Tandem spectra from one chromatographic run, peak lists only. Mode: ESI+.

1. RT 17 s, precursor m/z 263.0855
strong (>30%): 82.9443 203.0531
medium (5-30%): 80.9493 135.0061 204.0557
weak (<5%): 85.0295 104.1110 207.0211

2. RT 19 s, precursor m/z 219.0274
strong (>30%): 85.0280 159.0676
medium (5-30%): 86.0319 126.8965 144.1031 159.0269 162.0549 184.9792 212.0160 219.0269
weak (<5%): 80.9493 83.0150 119.9959 138.8852 161.8263 172.9853 175.0088 177.0587

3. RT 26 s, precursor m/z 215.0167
strong (>30%): 215.0138
medium (5-30%): 128.0231 131.9765 149.9476 154.0817 170.0074 187.9297 190.9631 193.0055 211.0152
weak (<5%): 131.9142

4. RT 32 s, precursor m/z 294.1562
strong (>30%): 230.1418 231.1369 276.1425 294.1586
medium (5-30%): 97.0285 102.0564 110.0727 113.0602 132.0986 133.0499 134.1100 158.9716 161.0678 166.0918 242.8820 248.9735 253.8789 258.1245 259.1462 277.1481 278.1469 288.0712

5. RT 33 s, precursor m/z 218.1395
strong (>30%): 85.0280 159.0629 218.1419
medium (5-30%): 130.9669 146.9995 156.0104 158.0293 163.0608 190.9613 206.9742

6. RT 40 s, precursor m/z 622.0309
strong (>30%): 622.0268
medium (5-30%): 245.9377 247.9354 290.9267 313.9641 351.9682 476.0024 540.0135
weak (<5%): 204.9718 205.9046 248.9188 266.1023 329.9602 331.9591 333.9523 342.0036 348.9204 350.8344 393.9594 523.9283 527.8673 558.0240

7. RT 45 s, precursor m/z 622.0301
strong (>30%): 622.0287
medium (5-30%): 212.9161 229.9260 245.9301 413.9810 415.9733 477.9829 540.0031
weak (<5%): 166.0897 168.0099 243.9438 287.9509 291.9316 311.9621 351.9504 381.1760 406.0631 455.9919 482.9914 537.4766 556.7632 618.6704

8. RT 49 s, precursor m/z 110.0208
strong (>30%): 87.0052 96.0084
medium (5-30%): 82.9960 86.0132 86.9528 95.0093 97.0123 97.0310 98.0150 98.9991 105.0107

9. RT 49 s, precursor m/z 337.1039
strong (>30%): 337.1053
medium (5-30%): 159.9871 160.0828 192.0109 203.0180 246.8979 275.9006 287.9447 290.8114 309.9084 310.9326 311.9222 313.1982 314.0797 331.2650

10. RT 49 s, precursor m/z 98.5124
strong (>30%): 87.0053 96.0072

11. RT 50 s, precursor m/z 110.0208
strong (>30%): 87.0058 96.0106 99.0135
medium (5-30%): 77.9989 79.0164

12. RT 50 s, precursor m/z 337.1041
strong (>30%): 337.1026
medium (5-30%): 120.0838 146.9883 160.0719 217.0766 223.0579 230.9433 241.0387 294.8896 295.0153 311.8607 313.8258 327.9555 335.2562

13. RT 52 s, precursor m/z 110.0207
strong (>30%): 87.0049 96.0096
medium (5-30%): 86.0061 99.0099 108.0186 110.0225
weak (<5%): 105.0147 105.0522

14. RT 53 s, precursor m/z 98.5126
strong (>30%): 96.0103
medium (5-30%): 77.9988 87.0051

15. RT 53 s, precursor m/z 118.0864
strong (>30%): 118.0871
medium (5-30%): 76.0395

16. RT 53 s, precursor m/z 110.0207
strong (>30%): 87.0034 96.0090 99.0117
medium (5-30%): 82.9981 97.0080 98.0125 104.9933 106.0157

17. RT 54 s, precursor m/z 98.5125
strong (>30%): 87.0056 96.0087
medium (5-30%): 88.0236

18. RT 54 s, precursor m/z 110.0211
strong (>30%): 87.0050 96.0102 110.0208
medium (5-30%): 77.9965 88.0218 90.9395 97.0092 99.0139 104.0180 107.0148

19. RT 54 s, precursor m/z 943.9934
strong (>30%): 943.9856
medium (5-30%): 83.0228 115.0380 125.0216 162.0820 187.0610 454.7999 517.6584 583.9000 623.8116 625.7289 644.7193 655.1166 723.6823 731.5886 734.8057 774.9139 778.8093 781.7616 901.9944
weak (<5%): 301.0874 565.9575

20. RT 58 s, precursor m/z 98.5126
strong (>30%): 86.9878 87.0060

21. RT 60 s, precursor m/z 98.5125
strong (>30%): 77.9962 87.0065 90.9496 96.0106

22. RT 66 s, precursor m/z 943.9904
strong (>30%): 943.9940
medium (5-30%): 223.1217 382.8572 396.8387 536.7096 582.7266 687.0143 744.2919 748.2618 774.2704 781.3428 790.8698 799.0068 817.6947 825.6901 838.6042 844.6728 919.8054
weak (<5%): 360.7592 593.7032 632.7363

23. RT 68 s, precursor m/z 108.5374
strong (>30%): 87.0030 96.0102
medium (5-30%): 82.9921 95.0130 96.0826 105.0159

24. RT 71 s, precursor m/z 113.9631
strong (>30%): 90.9496 113.9643
medium (5-30%): 101.9380 108.9564

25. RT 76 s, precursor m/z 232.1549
strong (>30%): 85.0266 232.1526
medium (5-30%): 86.0332 113.9632 120.9788 131.8804 131.9744 144.0983 144.9596 146.9670 157.9926 158.9933 162.9688 164.9857 172.9438 173.0773 179.9704 191.0085 205.0028 208.9743 210.9870 211.1269

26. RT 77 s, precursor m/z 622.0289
strong (>30%): 622.0306
medium (5-30%): 245.9334 250.9276 267.9367 298.8727 324.8422 347.9032 393.9599 413.9691 477.9773 504.8376 555.4991 566.3651 603.4063
weak (<5%): 212.9125 232.9288 250.9033 269.9350 290.9225 506.9123 518.5743 537.5842

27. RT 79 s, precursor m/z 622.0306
strong (>30%): 622.0291
medium (5-30%): 331.9514 351.9604 386.9848 393.9644 415.9071 455.9894 482.8104 540.0085 541.0049
weak (<5%): 227.0025 231.0508 265.9223 269.9005 269.9347 371.8719 381.9634 413.9764 449.8844 476.8200 552.3685 589.7896

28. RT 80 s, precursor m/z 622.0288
strong (>30%): 622.0288
medium (5-30%): 180.9519 215.0520 225.9253 267.9405 287.9600 294.9504 311.9559 331.8922 331.9836 336.8524 371.9853 389.0093 406.8484 481.0128 490.8700 536.4898 558.0204
weak (<5%): 288.9287 413.0191 437.9819 455.9983

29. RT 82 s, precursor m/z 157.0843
strong (>30%): 157.0825
medium (5-30%): 106.9914 117.9312 124.9934
weak (<5%): 95.0860 111.9687 114.9722 129.9689 139.0083 139.9613 153.9518

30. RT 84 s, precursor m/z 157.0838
strong (>30%): 157.0826
medium (5-30%): 86.0966 87.9420 111.9673 114.9709 117.9376 117.9522 130.0621 133.9787 144.9538 146.9606
weak (<5%): 91.9565 116.9472

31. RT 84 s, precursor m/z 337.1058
strong (>30%): 188.0662 337.1022
medium (5-30%): 127.0885 146.0610 149.1336 149.9434 193.9962 205.1007 208.9793 219.0499 268.9754 269.1020 275.8953 280.0487 285.9516 294.0480 297.1373 298.1234 306.9923 311.0540 320.9407 334.4110

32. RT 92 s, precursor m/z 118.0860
strong (>30%): 118.0636 118.0871
medium (5-30%): 116.9723
weak (<5%): 117.0570 117.9811

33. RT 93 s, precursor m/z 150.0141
strong (>30%): 150.0162
medium (5-30%): 122.0159 122.9846 128.0277 129.0159 132.0022 133.9265

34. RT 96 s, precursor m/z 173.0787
strong (>30%): 149.9403 150.0157 173.0820
medium (5-30%): 84.9592 131.9293 131.9504 132.0033 133.9279 143.9913 146.1014 148.9571 151.9291 154.0328 154.9911 167.9523

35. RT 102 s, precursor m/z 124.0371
strong (>30%): 124.0406
medium (5-30%): 81.9361 84.9564 111.0396 113.9660

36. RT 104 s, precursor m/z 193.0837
strong (>30%): 193.0817
medium (5-30%): 84.9565 119.0755 120.9706 123.0802 135.0472 141.9841 151.0424 167.9813 168.9471 177.0206 183.0706
weak (<5%): 146.0588 150.9957

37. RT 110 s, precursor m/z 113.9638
strong (>30%): 113.9623
medium (5-30%): 90.9476 95.0831 108.9624 112.0498

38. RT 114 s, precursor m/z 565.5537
strong (>30%): 120.0835 189.0888 217.0818 226.1213 328.1264 380.9924 550.2165 553.7799 565.5582
medium (5-30%): 75.0613 113.0715 185.0856 268.0681 360.0128 415.3342 458.6626 471.8825 502.9845 533.0453 535.1644 555.8979 561.2241

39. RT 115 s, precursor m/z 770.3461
strong (>30%): 770.3487
medium (5-30%): 129.1015 172.0681 211.1154 256.0883 273.1554 289.1504 301.1180 305.3020 328.1189 346.1227 418.2386 430.4551 487.2060 498.4350 505.2277 579.2874 617.2664 661.7659 664.9406 766.3817 767.3333

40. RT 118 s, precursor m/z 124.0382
strong (>30%): 98.0186 113.0210 124.0395
medium (5-30%): 80.0511 84.9601 107.0716 113.9587

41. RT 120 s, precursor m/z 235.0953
strong (>30%): 235.0950
medium (5-30%): 113.9648 116.9627 170.9514 177.0569 178.9672 188.9841 193.0389 222.0918 227.9973 228.9758 232.9851
weak (<5%): 183.9997

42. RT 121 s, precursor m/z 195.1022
strong (>30%): 125.0612 195.1038
medium (5-30%): 111.0667 121.9757 135.0423 153.0889 165.0930 167.0312 170.9793 173.0528 174.9566 181.0382 182.0673 186.0238

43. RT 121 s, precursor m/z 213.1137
strong (>30%): 125.0592 153.0899 195.1012
medium (5-30%): 84.9592 109.0272 143.9944 154.0923 162.0070 169.0142 171.9451 177.0898 177.1130 187.9471 200.0099
weak (<5%): 125.1421

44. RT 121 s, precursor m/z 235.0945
strong (>30%): 235.0956
medium (5-30%): 76.0442 109.9326 132.9637 134.0970 141.9580 144.0836 145.9686 150.9643 159.0483 174.1157 187.9583 189.0979 191.0869 194.9598 202.0025 205.9933 214.0325 223.2066 228.9883

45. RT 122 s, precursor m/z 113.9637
strong (>30%): 113.9640
medium (5-30%): 90.9536 95.0865 99.9511 100.0277

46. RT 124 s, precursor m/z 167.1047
strong (>30%): 167.1046
medium (5-30%): 84.9593 125.9854 131.0731 144.0001
weak (<5%): 97.9954 102.9691 109.0706 110.9404 117.0540 120.9757 123.0379 125.0693 143.9361 150.9710

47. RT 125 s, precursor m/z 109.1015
strong (>30%): 87.0048 109.1004
medium (5-30%): 87.1050 95.0111 96.0090 97.0132 98.0158 99.0132 105.0137 106.0205

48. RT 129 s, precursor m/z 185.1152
strong (>30%): 185.1152
medium (5-30%): 111.9663 113.9633 117.9784 127.0945 128.9507 135.1188 139.9646 145.0993 147.0670 160.9667 161.9694 163.1059 168.9752 177.9844 181.1265 181.9586
weak (<5%): 109.0647 162.0046 162.0395 163.9566 173.9729

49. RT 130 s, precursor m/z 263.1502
strong (>30%): 113.0589
medium (5-30%): 97.0842 100.0743 113.0188 113.1482 119.0020 123.0398 126.0979 133.0631 133.0852 136.0759 156.0547 161.0932 165.0610 184.0199 187.9911 199.0825 200.1080 218.1135 220.0319 238.9420 246.0730

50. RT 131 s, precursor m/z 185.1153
strong (>30%): 185.1147
medium (5-30%): 98.9731 111.0793 111.9650 116.9747 117.9359 128.9529 142.0162 143.9617 144.9909 145.0867 151.0409 154.0870 157.9818 161.9424 161.9709 162.0183 163.1176 163.9335 167.0192 177.9767 178.9587

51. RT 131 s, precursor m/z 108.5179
strong (>30%): 87.0037 96.0106
medium (5-30%): 77.9962 86.0084 105.0931

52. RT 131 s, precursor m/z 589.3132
strong (>30%): 586.3063 589.3168
medium (5-30%): 89.0583 135.0805 177.1134 202.9890 217.1031 261.1337 272.1601 371.2204 438.2487 463.2699 476.0909 567.8290 577.8550 578.3299 578.8256 579.3191 579.8200 586.7561 586.8044 587.3223

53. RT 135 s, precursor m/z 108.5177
strong (>30%): 87.0050 88.0041 96.0101 98.0166 99.0077
medium (5-30%): 91.9622 97.0099

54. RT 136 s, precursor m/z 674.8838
strong (>30%): 89.0579 133.0865 177.1136 663.9084 666.3663 666.8691 674.8871
medium (5-30%): 80.0551 111.0456 137.0596 217.1088 251.0678 305.1640 371.2358 393.2092 415.2518 448.7707 470.7791 482.2705 525.2939 633.3801 652.3673

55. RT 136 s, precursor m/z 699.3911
strong (>30%): 696.3713 699.3824
medium (5-30%): 89.0587 133.0566 133.0885 177.1160 688.3909 688.8904 696.8908 697.3941
weak (<5%): 175.0809 175.1007 251.0825 316.1842 331.1800 365.1513 481.2684 525.2852 570.3214 674.3623 689.3990 697.0629

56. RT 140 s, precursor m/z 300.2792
strong (>30%): 300.2760
medium (5-30%): 84.0901 101.0569 121.0614 134.0766 137.9725 140.1422 171.1265 185.1359 191.1518 195.9999 196.9563 209.1502 211.0786 235.1721 235.9501 239.1856 255.0589 259.1645 261.0567 277.9076 278.1334

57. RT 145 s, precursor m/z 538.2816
strong (>30%): 148.0029 395.2583 518.2573 519.0148 536.2643 538.2893
medium (5-30%): 156.9720 175.1069 282.0386 302.2966 313.9969 341.0145 367.0082 383.0772 396.2837 438.1312 462.2629 480.9081 481.2850 501.1880 502.1772 520.3240

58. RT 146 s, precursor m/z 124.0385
strong (>30%): 124.0410
medium (5-30%): 99.9515

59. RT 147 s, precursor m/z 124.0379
strong (>30%): 124.0397
medium (5-30%): 78.0360 84.9646 90.9391 100.0122

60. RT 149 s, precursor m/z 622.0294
strong (>30%): 622.0288
medium (5-30%): 120.0797 221.0241 289.9411 290.9281 475.9923 540.0106 540.7999
weak (<5%): 110.0709 191.0804 212.9161 291.9255 307.9508 349.1312 353.9296 354.1767 360.1446 453.9533 506.9492 528.9507 558.0135 572.5985

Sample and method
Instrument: maXis
Run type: pooled QC
Data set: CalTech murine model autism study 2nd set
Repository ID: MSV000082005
